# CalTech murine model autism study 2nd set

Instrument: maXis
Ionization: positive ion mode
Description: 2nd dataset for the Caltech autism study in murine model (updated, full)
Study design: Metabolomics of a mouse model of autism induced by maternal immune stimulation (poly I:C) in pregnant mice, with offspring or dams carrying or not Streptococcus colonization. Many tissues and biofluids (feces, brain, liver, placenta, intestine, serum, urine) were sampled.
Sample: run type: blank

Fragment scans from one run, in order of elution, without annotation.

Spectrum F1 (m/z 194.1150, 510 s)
(135.0445 100%)|(191.0323 29%)|(120.9595 25%)|(132.0057 25%)|(125.0231 23%)|(186.0964 22%)|(118.0142 20%)|(177.1042 20%)|(177.1593 20%)|(170.0884 19%)

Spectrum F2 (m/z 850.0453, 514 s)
(807.9979 100%)|(850.0474 39%)|(809.0021 18%)|(175.9916 9%)|(117.0898 9%)|(675.9844 8%)|(543.9590 8%)|(563.9716 5%)|(455.6944 5%)|(808.9540 4%)

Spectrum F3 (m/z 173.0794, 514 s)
(173.0803 100%)|(149.9419 9%)|(141.9581 7%)|(154.1280 7%)|(97.1060 6%)|(125.0080 6%)|(155.9717 5%)|(151.9764 4%)|(171.0108 4%)

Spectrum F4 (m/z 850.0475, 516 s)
(808.0035 100%)|(850.0531 48%)|(809.0051 28%)|(807.8693 15%)|(245.9393 11%)|(232.9253 9%)|(523.9581 8%)|(117.0909 7%)|(675.9684 6%)|(233.1817 6%)

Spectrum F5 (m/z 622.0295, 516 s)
(622.0284 100%)|(321.2418 97%)|(337.2336 44%)|(309.2067 16%)|(319.2275 13%)|(322.2364 13%)|(125.0212 8%)|(320.2303 7%)|(335.2177 7%)|(540.0034 6%)

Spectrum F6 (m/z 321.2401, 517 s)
(321.2404 100%)|(319.2274 52%)|(267.0344 2%)|(215.0331 2%)|(282.2956 2%)|(188.1173 2%)|(221.0061 2%)|(235.1675 1%)|(315.1572 1%)|(217.0732 1%)

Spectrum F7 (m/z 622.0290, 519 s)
(622.0286 100%)|(337.2344 44%)|(321.2402 44%)|(319.2271 16%)|(320.2256 16%)|(322.2427 11%)|(305.2428 10%)|(309.2035 10%)|(193.0822 7%)|(321.2074 7%)

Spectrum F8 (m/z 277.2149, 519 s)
(277.2158 100%)|(149.0233 84%)|(169.1594 15%)|(155.1420 13%)|(244.1467 9%)|(241.2171 9%)|(137.1307 9%)|(221.1936 8%)|(269.1153 7%)|(107.0677 7%)

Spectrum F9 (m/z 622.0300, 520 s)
(622.0292 100%)|(337.2331 42%)|(321.2418 32%)|(319.2248 22%)|(338.2384 16%)|(540.0128 12%)|(322.2410 11%)|(323.2610 11%)|(320.2286 10%)|(305.2452 10%)

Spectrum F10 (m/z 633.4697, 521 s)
(319.2233 100%)|(337.2334 45%)|(321.2392 34%)|(320.2249 18%)|(338.2407 17%)|(335.2173 10%)|(125.0195 7%)|(322.2459 6%)|(249.1841 6%)|(301.1382 6%)

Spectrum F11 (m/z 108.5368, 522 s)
(96.0083 100%)|(98.0155 47%)|(105.0172 16%)|(87.0072 16%)

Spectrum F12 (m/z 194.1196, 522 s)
(135.0444 100%)|(125.0545 62%)|(186.0981 62%)|(121.1006 60%)|(189.9700 58%)|(153.0738 56%)|(184.0629 56%)|(81.0676 52%)|(93.0724 52%)|(187.0278 50%)

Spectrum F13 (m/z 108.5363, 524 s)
(96.0125 100%)|(87.0045 85%)|(86.0052 33%)|(87.0959 29%)|(95.0109 28%)|(98.0147 22%)|(90.9482 16%)

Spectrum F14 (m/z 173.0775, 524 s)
(173.0789 100%)|(150.0144 12%)|(149.9366 7%)|(97.0648 6%)|(108.9160 6%)|(126.9700 5%)|(169.0901 5%)|(133.9330 4%)|(168.0192 4%)|(90.9051 4%)

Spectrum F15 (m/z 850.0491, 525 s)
(807.9991 100%)|(850.0462 44%)|(809.0034 21%)|(846.6170 11%)|(675.9752 9%)|(810.0120 7%)|(807.8928 7%)|(515.9485 6%)|(488.7884 6%)|(739.9379 5%)

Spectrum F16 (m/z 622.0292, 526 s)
(622.0305 100%)|(337.2364 57%)|(321.2398 21%)|(323.2550 13%)|(319.2242 11%)|(305.2456 11%)|(335.2198 9%)|(338.2388 9%)|(322.2450 7%)|(193.0874 6%)

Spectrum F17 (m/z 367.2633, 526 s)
(367.2621 100%)|(336.2664 18%)|(365.2464 11%)|(365.1416 10%)|(349.3059 9%)|(359.2788 8%)|(333.2126 8%)|(205.0781 5%)|(220.1394 5%)|(333.6781 5%)

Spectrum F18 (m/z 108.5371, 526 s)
(98.0121 100%)|(96.0099 80%)|(87.0048 74%)|(105.0148 55%)

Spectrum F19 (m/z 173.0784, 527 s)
(173.0794 100%)|(150.0136 12%)|(84.9562 10%)|(149.9606 10%)|(96.0160 9%)|(114.0528 8%)|(167.9196 8%)|(131.9149 7%)|(163.0186 7%)|(92.9492 6%)

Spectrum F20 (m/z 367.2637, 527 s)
(367.2645 100%)|(365.2697 18%)|(229.0009 9%)|(212.1435 8%)|(307.2442 7%)|(359.2829 7%)|(135.1212 7%)|(243.1523 7%)|(345.2763 7%)|(330.2472 6%)

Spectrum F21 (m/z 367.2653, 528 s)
(367.2632 100%)|(365.1349 10%)|(365.2581 9%)|(324.8850 6%)|(168.9869 5%)|(349.3263 5%)|(285.2919 5%)|(188.1068 5%)|(110.1089 5%)|(140.1470 5%)

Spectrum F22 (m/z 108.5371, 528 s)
(87.0054 100%)|(96.0088 89%)|(98.0144 50%)|(107.0194 23%)

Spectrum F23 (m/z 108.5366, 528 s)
(87.0049 100%)|(96.0089 69%)|(105.0156 38%)|(105.0330 23%)|(83.9149 11%)

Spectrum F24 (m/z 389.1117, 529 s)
(223.0650 100%)|(368.2837 88%)|(225.0415 79%)|(359.2856 77%)|(221.1478 41%)|(226.0466 40%)|(167.0575 35%)|(368.7855 33%)|(299.0677 30%)|(297.0771 22%)

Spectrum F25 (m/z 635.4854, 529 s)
(321.2410 100%)|(337.2352 99%)|(319.2225 65%)|(322.2442 19%)|(338.2342 18%)|(335.2191 17%)|(323.2540 13%)|(125.0226 9%)|(249.1787 9%)|(137.0591 9%)

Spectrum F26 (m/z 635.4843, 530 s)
(321.2401 100%)|(337.2360 91%)|(319.2274 52%)|(322.2439 20%)|(338.2390 14%)|(320.2249 9%)|(335.2195 8%)|(125.0230 7%)|(323.2563 6%)|(137.0579 6%)

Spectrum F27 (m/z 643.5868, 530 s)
(171.0145 100%)|(643.5897 100%)|(155.0194 33%)|(391.3070 30%)|(392.3161 28%)|(337.2317 26%)|(172.0191 23%)|(321.2362 23%)|(319.2227 22%)|(333.2005 17%)

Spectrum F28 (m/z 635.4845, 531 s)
(321.2408 100%)|(337.2339 93%)|(319.2246 62%)|(322.2469 25%)|(320.2278 16%)|(338.2388 15%)|(323.2538 14%)|(153.0545 12%)|(335.2163 11%)|(249.1803 9%)

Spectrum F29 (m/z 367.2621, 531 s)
(367.2637 100%)|(365.2714 12%)|(221.1400 9%)|(189.0450 8%)|(257.1213 7%)|(329.2418 7%)|(330.2907 6%)|(346.2555 6%)|(172.9838 6%)|(365.1447 6%)

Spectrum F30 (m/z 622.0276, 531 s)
(622.0280 100%)|(321.2401 83%)|(337.2346 45%)|(305.2424 22%)|(319.2242 16%)|(323.2542 12%)|(338.2366 10%)|(322.2426 9%)|(540.0042 7%)|(245.9359 6%)

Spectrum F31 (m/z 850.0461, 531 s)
(808.0001 100%)|(850.0502 35%)|(808.9991 13%)|(675.9819 12%)|(299.9268 7%)|(245.9343 7%)|(810.0070 6%)|(807.9120 5%)|(563.9733 5%)|(516.4283 4%)

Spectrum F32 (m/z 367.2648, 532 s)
(367.2631 100%)|(365.1385 13%)|(345.2735 10%)|(186.9934 7%)|(345.7874 7%)|(350.2821 6%)|(365.2425 6%)|(365.2785 6%)|(228.9999 5%)|(350.1566 5%)

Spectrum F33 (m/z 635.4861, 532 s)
(319.2251 100%)|(321.2420 96%)|(337.2350 86%)|(320.2283 20%)|(322.2447 19%)|(335.2177 16%)|(323.2529 14%)|(338.2366 12%)|(125.0207 10%)|(321.2042 9%)

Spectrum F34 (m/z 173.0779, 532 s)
(173.0782 100%)|(167.9504 12%)|(131.9305 11%)|(155.1037 11%)|(129.0243 6%)|(90.9022 6%)|(77.0064 5%)|(149.9435 5%)|(102.9491 5%)|(116.9758 5%)

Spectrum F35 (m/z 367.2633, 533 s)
(367.2658 100%)|(365.2649 12%)|(365.1361 10%)|(281.1045 7%)|(329.1956 6%)|(243.0662 5%)|(165.0573 5%)|(248.0090 5%)|(346.7625 5%)|(210.1328 5%)

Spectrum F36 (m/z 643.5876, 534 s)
(643.5885 100%)|(171.0144 93%)|(391.3068 49%)|(155.0177 39%)|(153.0043 28%)|(333.2018 27%)|(172.0139 27%)|(279.2344 18%)|(640.5616 16%)|(173.0140 14%)

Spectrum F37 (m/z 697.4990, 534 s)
(383.2567 100%)|(367.2655 59%)|(381.2444 58%)|(399.2520 54%)|(337.2313 43%)|(384.2548 25%)|(351.2158 17%)|(321.2389 16%)|(397.2398 16%)|(385.2802 15%)

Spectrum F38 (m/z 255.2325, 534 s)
(255.2296 100%)|(210.1276 21%)|(111.1156 19%)|(219.2137 14%)|(181.1684 13%)|(223.1072 12%)|(165.1765 11%)|(81.0721 11%)|(211.1432 11%)|(215.1976 10%)

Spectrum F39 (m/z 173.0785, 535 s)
(173.0796 100%)|(167.9503 11%)|(106.0317 10%)|(133.9280 7%)|(131.9268 5%)|(162.0706 5%)|(133.8925 4%)

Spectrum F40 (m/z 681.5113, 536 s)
(337.2353 100%)|(367.2639 98%)|(368.2679 33%)|(353.2830 32%)|(515.4203 32%)|(381.2501 28%)|(338.2361 22%)|(369.2766 19%)|(399.2561 18%)|(516.4250 17%)

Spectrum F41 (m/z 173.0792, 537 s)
(173.0778 100%)|(150.0111 29%)|(149.9406 24%)|(167.9535 12%)|(148.9465 9%)|(131.9278 9%)|(146.0590 8%)|(137.9190 7%)|(149.9165 7%)|(171.1216 7%)

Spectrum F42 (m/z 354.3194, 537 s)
(354.3194 100%)|(331.3026 61%)|(349.3122 14%)|(332.3041 14%)|(313.2929 11%)|(131.0884 9%)|(95.0174 9%)|(75.0259 9%)|(149.1006 8%)|(147.0851 6%)

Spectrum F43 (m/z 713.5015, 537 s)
(399.2528 100%)|(337.2330 58%)|(367.2647 38%)|(381.2419 35%)|(397.2312 32%)|(143.0132 22%)|(338.2353 15%)|(213.0554 12%)|(383.2588 12%)|(368.2698 11%)

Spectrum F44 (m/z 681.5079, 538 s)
(367.2637 100%)|(337.2369 58%)|(368.2750 21%)|(515.4192 19%)|(381.2439 17%)|(338.2386 15%)|(353.2863 14%)|(125.0212 12%)|(153.0536 10%)|(365.2460 9%)

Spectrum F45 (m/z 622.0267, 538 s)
(622.0300 100%)|(337.2369 43%)|(305.2457 22%)|(338.2429 20%)|(321.2368 15%)|(335.2287 9%)|(184.0687 9%)|(319.2213 9%)|(391.3150 8%)|(323.2556 8%)

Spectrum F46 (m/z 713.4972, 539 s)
(399.2502 100%)|(337.2345 77%)|(367.2624 71%)|(397.2398 49%)|(381.2415 45%)|(143.0124 36%)|(400.2549 33%)|(382.2455 19%)|(355.2505 17%)|(401.2465 14%)

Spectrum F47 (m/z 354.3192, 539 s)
(354.3177 100%)|(331.3037 86%)|(313.2928 20%)|(332.3054 20%)|(131.0881 15%)|(349.3110 12%)|(95.0154 7%)|(117.0724 6%)|(75.0266 6%)|(77.0061 5%)

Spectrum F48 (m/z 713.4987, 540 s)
(399.2556 100%)|(337.2345 67%)|(367.2636 49%)|(400.2580 30%)|(397.2420 29%)|(368.2652 22%)|(381.2408 20%)|(338.2375 17%)|(143.0143 13%)|(398.2394 13%)

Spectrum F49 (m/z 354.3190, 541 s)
(354.3205 100%)|(331.3026 99%)|(332.3058 19%)|(349.3108 16%)|(117.0730 15%)|(313.2921 12%)|(95.0174 12%)|(350.3151 10%)|(75.0259 9%)|(333.3088 7%)

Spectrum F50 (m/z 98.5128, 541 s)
(98.5141 100%)|(87.0054 54%)|(96.0094 44%)|(95.0131 11%)|(87.5059 6%)

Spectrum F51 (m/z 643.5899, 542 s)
(643.5882 100%)|(171.0140 97%)|(391.3102 37%)|(153.0036 27%)|(155.0190 26%)|(407.3045 17%)|(332.2731 14%)|(345.2503 13%)|(367.2659 13%)|(305.1675 12%)

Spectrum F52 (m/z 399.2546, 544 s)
(399.2545 100%)|(143.0126 60%)|(397.2460 22%)|(125.0202 22%)|(397.2982 20%)|(221.1493 16%)|(380.3143 15%)|(199.0737 13%)|(367.2594 12%)|(157.0280 12%)

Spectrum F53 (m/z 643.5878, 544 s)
(171.0136 100%)|(643.5865 89%)|(391.3059 34%)|(155.0177 31%)|(153.0030 24%)|(337.2261 20%)|(137.0079 17%)|(407.3028 14%)|(173.0126 14%)|(172.0126 13%)

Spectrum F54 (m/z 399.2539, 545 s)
(399.2560 100%)|(199.0402 25%)|(397.2384 22%)|(143.0149 21%)|(157.0292 12%)|(300.1522 12%)|(125.0198 11%)|(397.3099 8%)|(379.3103 6%)|(144.0174 6%)

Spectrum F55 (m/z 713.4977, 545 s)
(399.2551 100%)|(367.2667 64%)|(337.2346 57%)|(400.2569 23%)|(368.2662 19%)|(397.2398 14%)|(381.2447 14%)|(338.2375 14%)|(143.0146 12%)|(157.0291 10%)

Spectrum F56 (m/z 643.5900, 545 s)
(643.5870 100%)|(171.0137 38%)|(391.3046 18%)|(137.0072 14%)|(641.5409 14%)|(155.0169 14%)|(640.5623 11%)|(392.3121 11%)|(173.0104 10%)|(329.1913 8%)

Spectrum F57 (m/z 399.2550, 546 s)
(399.2520 100%)|(143.0111 52%)|(199.0361 38%)|(397.2383 33%)|(173.0271 18%)|(125.0209 18%)|(146.0186 13%)|(357.2052 12%)|(171.0442 11%)|(157.0259 11%)

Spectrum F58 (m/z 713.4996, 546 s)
(399.2545 100%)|(367.2648 57%)|(337.2365 51%)|(143.0147 20%)|(397.2370 17%)|(368.2683 13%)|(400.2497 12%)|(398.2512 9%)|(338.2331 8%)|(399.1939 7%)

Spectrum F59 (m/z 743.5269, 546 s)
(367.2650 100%)|(399.2517 67%)|(368.2655 27%)|(143.0137 17%)|(400.2542 17%)|(125.0227 15%)|(397.2396 15%)|(398.2402 12%)|(385.2748 11%)|(741.4958 7%)

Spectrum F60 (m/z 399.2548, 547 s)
(399.2535 100%)|(143.0133 48%)|(397.2352 22%)|(157.0301 15%)|(397.3218 14%)|(173.0228 13%)|(368.2730 11%)|(199.0394 11%)|(213.0584 10%)|(367.2738 8%)

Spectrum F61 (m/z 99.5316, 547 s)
(96.0083 100%)|(97.0129 55%)|(77.9995 36%)|(95.9905 30%)|(88.0199 12%)

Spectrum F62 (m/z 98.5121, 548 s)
(87.0036 100%)|(96.0077 45%)|(97.0104 38%)|(88.0201 16%)|(90.9497 15%)|(88.0603 7%)

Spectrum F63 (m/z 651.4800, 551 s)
(337.2346 100%)|(338.2367 18%)|(139.0357 16%)|(125.0200 9%)|(367.2661 9%)|(335.2205 9%)|(486.4020 5%)|(153.0533 5%)|(263.2003 5%)|(323.2556 5%)

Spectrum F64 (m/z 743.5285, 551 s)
(367.2637 100%)|(399.2541 64%)|(368.2691 24%)|(400.2582 23%)|(143.0136 12%)|(401.2583 9%)|(381.2366 5%)|(397.2433 5%)|(173.0234 4%)|(327.2757 4%)

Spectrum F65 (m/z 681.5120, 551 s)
(367.2649 100%)|(337.2357 39%)|(368.2624 27%)|(353.2850 17%)|(321.2365 12%)|(597.9490 12%)|(365.2594 11%)|(515.9205 9%)|(368.7882 8%)|(399.2486 8%)

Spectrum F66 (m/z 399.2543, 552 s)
(399.2535 100%)|(143.0140 39%)|(397.2318 17%)|(125.0227 15%)|(375.2106 15%)|(116.9970 13%)|(199.0442 13%)|(397.3280 12%)|(377.7786 9%)|(377.2724 9%)

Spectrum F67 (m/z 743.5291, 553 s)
(367.2639 100%)|(399.2570 41%)|(368.2690 25%)|(400.2550 16%)|(143.0147 15%)|(397.2362 6%)|(369.2636 6%)|(365.2625 5%)|(381.2455 4%)|(401.2423 3%)

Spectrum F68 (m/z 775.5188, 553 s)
(399.2524 100%)|(400.2555 22%)|(693.9955 12%)|(143.0161 12%)|(401.2536 8%)|(397.2322 5%)|(736.0427 4%)|(173.0236 3%)|(144.0126 3%)|(125.0193 3%)

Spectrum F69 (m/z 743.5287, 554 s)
(367.2638 100%)|(399.2547 65%)|(368.2678 25%)|(400.2574 16%)|(143.0149 14%)|(401.2593 11%)|(369.2634 11%)|(199.0381 8%)|(367.2137 7%)|(125.0232 6%)

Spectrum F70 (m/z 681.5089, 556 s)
(367.2642 100%)|(337.2371 40%)|(368.2744 23%)|(353.2889 15%)|(515.4307 13%)|(515.9258 9%)|(365.2589 8%)|(338.2377 8%)|(369.2746 8%)|(319.2254 8%)

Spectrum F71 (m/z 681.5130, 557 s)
(367.2638 100%)|(337.2358 47%)|(368.2739 21%)|(515.4221 18%)|(353.2819 13%)|(515.9270 13%)|(516.4242 11%)|(359.2813 10%)|(399.2537 10%)|(369.2853 7%)

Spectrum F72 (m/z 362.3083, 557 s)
(327.2714 100%)|(95.0160 53%)|(328.2766 28%)|(342.2505 21%)|(323.2491 16%)|(329.2646 15%)|(309.2606 12%)|(325.2542 11%)|(145.0765 11%)|(321.2370 11%)

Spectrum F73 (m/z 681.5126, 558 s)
(367.2652 100%)|(337.2340 38%)|(353.2839 30%)|(515.4241 27%)|(368.2691 27%)|(515.9276 18%)|(368.7881 15%)|(516.4362 12%)|(321.2350 9%)|(597.9565 9%)

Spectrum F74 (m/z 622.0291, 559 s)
(622.0286 100%)|(337.2351 42%)|(321.2407 29%)|(305.2454 20%)|(139.0370 11%)|(338.2384 11%)|(307.2596 10%)|(323.2570 10%)|(319.2228 9%)|(171.0115 8%)

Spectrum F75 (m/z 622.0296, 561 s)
(622.0308 100%)|(337.2355 37%)|(619.4420 26%)|(319.2198 21%)|(305.2448 18%)|(323.2525 17%)|(171.0119 11%)|(321.2407 8%)|(306.2472 7%)|(155.0207 6%)

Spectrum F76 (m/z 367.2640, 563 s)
(367.2653 100%)|(344.2596 4%)|(365.2723 3%)|(335.2708 3%)|(188.1212 3%)|(336.2687 3%)|(365.1354 2%)|(355.2166 2%)|(331.3188 2%)|(340.2330 2%)

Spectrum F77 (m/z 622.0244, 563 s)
(622.0285 100%)|(337.2391 26%)|(305.2433 20%)|(323.2605 16%)|(319.2238 15%)|(321.2390 13%)|(335.2191 9%)|(619.4238 8%)|(320.2286 7%)|(307.2571 7%)

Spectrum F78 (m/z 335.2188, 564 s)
(335.2194 100%)|(165.0536 81%)|(125.0217 25%)|(121.0611 15%)|(166.0551 13%)|(151.1006 12%)|(333.2578 10%)|(139.0358 8%)|(141.0017 8%)|(195.1054 7%)

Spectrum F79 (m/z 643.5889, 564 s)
(643.5891 100%)|(171.0138 58%)|(391.3032 33%)|(153.0037 14%)|(407.3070 12%)|(172.0129 12%)|(392.3117 11%)|(155.0188 11%)|(173.0104 8%)|(137.0092 8%)

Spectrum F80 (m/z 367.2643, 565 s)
(367.2626 100%)|(336.7755 5%)|(327.7707 4%)|(365.1403 3%)|(336.2724 3%)|(335.7635 3%)|(311.7858 3%)|(335.2567 3%)|(357.7234 3%)|(346.2189 2%)

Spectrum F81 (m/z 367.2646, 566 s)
(367.2642 100%)|(77.0078 5%)|(221.1508 5%)|(365.2402 5%)|(365.2888 4%)|(336.2770 4%)|(336.7861 3%)|(263.2030 3%)|(327.2642 3%)|(259.0195 3%)

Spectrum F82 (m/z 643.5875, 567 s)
(643.5857 100%)|(171.0146 79%)|(391.3065 35%)|(155.0199 26%)|(137.0086 21%)|(153.0053 21%)|(392.3102 14%)|(407.3029 13%)|(121.0146 12%)|(477.8912 9%)

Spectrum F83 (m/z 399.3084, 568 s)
(399.3075 100%)|(367.7673 7%)|(367.2706 5%)|(376.7798 5%)|(377.2752 5%)|(379.7726 5%)|(375.1844 4%)|(397.2399 3%)|(157.0266 3%)|(313.2932 3%)

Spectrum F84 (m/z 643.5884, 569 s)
(643.5886 100%)|(171.0147 61%)|(391.3088 37%)|(153.0024 22%)|(137.0087 18%)|(155.0203 16%)|(392.3082 13%)|(172.0149 13%)|(407.2959 12%)|(121.0161 7%)

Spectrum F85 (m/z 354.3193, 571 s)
(354.3188 100%)|(331.3032 70%)|(332.3069 21%)|(349.3132 13%)|(313.2904 12%)|(131.0894 11%)|(95.0156 11%)|(117.0727 10%)|(77.0060 7%)|(135.0826 5%)

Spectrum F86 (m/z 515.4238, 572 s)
(359.2816 100%)|(359.7860 77%)|(515.4268 62%)|(368.2868 58%)|(221.1469 48%)|(369.2896 43%)|(368.7868 41%)|(81.0327 25%)|(377.2992 25%)|(372.2281 23%)

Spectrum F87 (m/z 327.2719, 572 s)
(327.2696 100%)|(95.0164 31%)|(77.0057 15%)|(171.0157 9%)|(307.2093 7%)|(309.2693 7%)|(131.0551 6%)|(325.2745 6%)|(308.2091 5%)|(113.0280 5%)

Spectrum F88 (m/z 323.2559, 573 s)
(323.2560 100%)|(321.2329 15%)|(95.0177 11%)|(235.1651 9%)|(193.1215 9%)|(307.2130 9%)|(137.0348 8%)|(321.2047 8%)|(207.1363 6%)|(137.0580 6%)

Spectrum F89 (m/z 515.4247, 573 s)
(515.4238 100%)|(368.2901 76%)|(368.7832 69%)|(117.0895 35%)|(212.1466 28%)|(360.2787 27%)|(233.1384 24%)|(359.2825 21%)|(359.7842 20%)|(380.2957 19%)

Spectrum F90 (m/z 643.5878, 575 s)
(643.5880 100%)|(171.0138 83%)|(391.3076 35%)|(172.0131 13%)|(153.0041 12%)|(407.2969 12%)|(392.3094 11%)|(155.0206 11%)|(137.0109 9%)|(640.5539 8%)

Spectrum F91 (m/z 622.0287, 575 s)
(622.0264 100%)|(305.2438 50%)|(337.2337 41%)|(323.2538 38%)|(125.0209 19%)|(319.2288 18%)|(184.0724 11%)|(307.2604 11%)|(540.0163 9%)|(338.2365 8%)

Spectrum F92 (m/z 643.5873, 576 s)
(643.5886 100%)|(171.0143 50%)|(391.3066 19%)|(155.0220 16%)|(137.0083 13%)|(407.3013 11%)|(153.0030 11%)|(172.0159 7%)|(641.5569 5%)|(477.3879 5%)

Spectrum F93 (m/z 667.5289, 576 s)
(367.2611 100%)|(643.5867 96%)|(337.2354 88%)|(171.0148 65%)|(644.5944 52%)|(500.4115 48%)|(391.3081 47%)|(323.2598 31%)|(500.9152 26%)|(405.2689 24%)

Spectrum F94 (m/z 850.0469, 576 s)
(808.0016 100%)|(850.0471 45%)|(809.0110 15%)|(368.2864 14%)|(515.9244 14%)|(516.4242 12%)|(368.7885 12%)|(675.9760 8%)|(359.2876 7%)|(516.9104 5%)

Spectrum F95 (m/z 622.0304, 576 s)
(622.0287 100%)|(337.2340 58%)|(305.2448 46%)|(323.2610 37%)|(306.2472 17%)|(171.0153 15%)|(338.2348 13%)|(540.0098 10%)|(324.2601 10%)|(307.2602 9%)

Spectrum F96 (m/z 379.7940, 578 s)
(357.2675 100%)|(367.2675 98%)|(337.2382 88%)|(368.2889 76%)|(329.2831 57%)|(339.2443 49%)|(338.2360 47%)|(85.1009 44%)|(368.2604 43%)|(117.0720 40%)

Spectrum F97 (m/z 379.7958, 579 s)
(367.7739 100%)|(125.0205 76%)|(319.2271 73%)|(329.2847 66%)|(299.2643 63%)|(288.1844 60%)|(298.2023 60%)|(343.2055 60%)|(366.2738 58%)|(77.0032 57%)

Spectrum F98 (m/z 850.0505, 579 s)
(807.9986 100%)|(850.0448 24%)|(515.9253 24%)|(368.7837 24%)|(808.9981 24%)|(368.2858 22%)|(359.7833 18%)|(675.9836 17%)|(516.4282 15%)|(515.4287 14%)

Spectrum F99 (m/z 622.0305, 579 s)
(622.0286 100%)|(337.2345 31%)|(305.2491 30%)|(323.2556 20%)|(171.0147 12%)|(306.2478 11%)|(367.2593 9%)|(338.2354 9%)|(321.2422 8%)|(324.2593 7%)

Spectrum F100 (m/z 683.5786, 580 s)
(353.2845 100%)|(515.4257 59%)|(367.2649 57%)|(368.2846 34%)|(515.9277 33%)|(337.2375 27%)|(359.2871 27%)|(354.2844 24%)|(368.7858 24%)|(516.4238 15%)

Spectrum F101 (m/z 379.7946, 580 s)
(367.2668 100%)|(337.2338 80%)|(366.7781 71%)|(337.7861 58%)|(174.9591 49%)|(110.9961 47%)|(375.1514 47%)|(95.0156 43%)|(355.2189 43%)|(212.1338 42%)

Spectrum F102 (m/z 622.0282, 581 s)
(622.0263 100%)|(305.2458 52%)|(323.2560 43%)|(337.2350 33%)|(171.0137 20%)|(125.0224 9%)|(321.2394 9%)|(319.2274 8%)|(338.2390 8%)|(307.2606 8%)

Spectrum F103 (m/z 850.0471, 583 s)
(808.0004 100%)|(850.0528 31%)|(368.2877 30%)|(516.4243 24%)|(808.9981 24%)|(515.9236 20%)|(515.4302 17%)|(368.7919 14%)|(563.9761 10%)|(847.6026 9%)

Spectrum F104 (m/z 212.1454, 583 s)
(190.9713 100%)|(188.1199 86%)|(174.0169 62%)|(97.1034 56%)|(151.0784 56%)|(196.1814 53%)|(123.0568 51%)|(155.0019 47%)|(153.0092 46%)|(125.1311 43%)

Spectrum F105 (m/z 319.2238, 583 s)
(319.2280 100%)|(232.1301 10%)|(317.2142 10%)|(282.2372 10%)|(285.1924 9%)|(79.0577 9%)|(123.1143 9%)|(279.2343 9%)|(316.7552 9%)|(113.0913 8%)

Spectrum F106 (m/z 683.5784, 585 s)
(367.2629 100%)|(353.2856 90%)|(337.2355 85%)|(515.4221 44%)|(368.2896 40%)|(359.2806 37%)|(515.9248 32%)|(359.7813 25%)|(516.4229 25%)|(368.7857 23%)

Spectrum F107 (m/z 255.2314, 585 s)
(255.2282 100%)|(231.1430 24%)|(234.1466 19%)|(185.9726 18%)|(85.1090 17%)|(190.9920 16%)|(125.0906 13%)|(163.0979 13%)|(213.2208 13%)|(177.1088 13%)

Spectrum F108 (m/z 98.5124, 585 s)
(87.0031 100%)|(97.0116 65%)|(96.0092 61%)|(90.0095 16%)|(89.9476 10%)

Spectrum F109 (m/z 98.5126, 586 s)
(96.0089 100%)|(87.0040 52%)|(79.0162 10%)|(90.9457 7%)|(74.9407 6%)|(88.0228 4%)

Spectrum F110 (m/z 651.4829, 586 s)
(337.2353 100%)|(125.0220 25%)|(338.2378 14%)|(323.2556 12%)|(339.2447 4%)|(319.2233 4%)|(367.2648 4%)|(353.2091 4%)|(184.0719 4%)|(324.2627 4%)

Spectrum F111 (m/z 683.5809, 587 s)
(353.2863 100%)|(367.2651 59%)|(368.2854 52%)|(515.9308 46%)|(515.4252 44%)|(337.2336 36%)|(354.2882 29%)|(516.4308 27%)|(359.7839 21%)|(242.1462 15%)

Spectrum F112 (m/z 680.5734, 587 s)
(353.2823 100%)|(367.2641 87%)|(368.2838 77%)|(515.9290 74%)|(515.4244 59%)|(359.2814 53%)|(368.7909 50%)|(337.2359 37%)|(359.7852 35%)|(516.4244 34%)

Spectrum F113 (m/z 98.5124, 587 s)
(87.0038 100%)|(96.0080 67%)|(97.0114 23%)|(90.9461 14%)|(82.9999 11%)|(92.9464 10%)

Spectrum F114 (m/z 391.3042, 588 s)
(368.2885 100%)|(368.7900 50%)|(359.2845 47%)|(359.7821 17%)|(221.1492 17%)|(369.2936 15%)|(212.1489 9%)|(360.2863 9%)|(370.2907 7%)|(368.2520 7%)

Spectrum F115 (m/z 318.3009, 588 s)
(109.1025 100%)|(267.2696 96%)|(280.1751 90%)|(115.0752 84%)|(197.1308 78%)|(81.0678 66%)|(97.0654 66%)|(303.2484 66%)|(127.0980 64%)|(199.1040 64%)

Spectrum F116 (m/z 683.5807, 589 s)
(353.2855 100%)|(354.2907 30%)|(515.9230 27%)|(515.4253 26%)|(367.2654 25%)|(368.2882 25%)|(368.7893 20%)|(359.2856 18%)|(359.7808 16%)|(337.2354 14%)

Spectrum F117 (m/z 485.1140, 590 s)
(485.1137 100%)|(140.0647 21%)|(225.0690 19%)|(405.2693 14%)|(387.2645 13%)|(237.1443 13%)|(299.0728 13%)|(224.0741 12%)|(301.0597 11%)|(119.0886 10%)

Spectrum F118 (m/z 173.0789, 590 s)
(173.0775 100%)|(148.9525 13%)|(102.0931 11%)|(113.0191 11%)|(149.9389 11%)|(87.0478 10%)|(118.0654 10%)|(84.9579 8%)|(118.9696 8%)|(169.9518 8%)
